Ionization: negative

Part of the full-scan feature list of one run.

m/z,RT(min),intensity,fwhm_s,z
304.776,0.19,8.0e1,21,-
302.777,0.29,7.8e1,32,-
301.775,0.34,4.0e1,16,-
248.934,0.39,5.7e1,15,-
360.722,0.39,4.2e1,9,-
122.966,0.41,3.7e1,18,-
307.776,0.49,5.7e1,24,-
363.709,0.51,3.8e1,14,-
304.779,0.54,8.6e1,13,-
246.927,0.58,4.4e1,16,-
365.718,0.60,3.7e1,10,-
1026.687,0.71,8.3e1,4,-
572.835,0.71,7.2e1,4,-
288.923,0.73,1.3e3,5,-
304.902,0.73,1.2e3,5,-
548.836,0.73,1.2e3,5,-
418.881,0.73,1.1e3,5,1
402.905,0.73,9.6e2,5,1
532.859,0.73,9.4e2,5,1
434.858,0.73,9.3e2,5,-
678.791,0.73,8.1e2,4,-
564.813,0.73,7.0e2,5,-
274.949,0.73,6.5e2,5,1
662.813,0.73,5.7e2,4,-
516.883,0.73,4.9e2,4,1
694.768,0.73,4.9e2,4,-
289.931,0.73,4.0e2,4,-
290.929,0.73,3.8e2,5,-
794.767,0.73,2.6e2,4,-
680.790,0.73,2.1e2,4,-
777.791,0.73,2.0e2,4,-
908.743,0.73,1.6e2,4,-
1312.592,0.73,1.4e2,4,-
634.824,0.73,1.3e2,4,-
536.851,0.73,1.1e2,4,-
118.961,0.73,8.9e1,5,-
292.925,0.73,5.8e1,4,-
1190.621,0.73,4.5e1,4,-
174.947,0.75,7.2e2,7,-
146.955,0.75,2.6e2,6,-
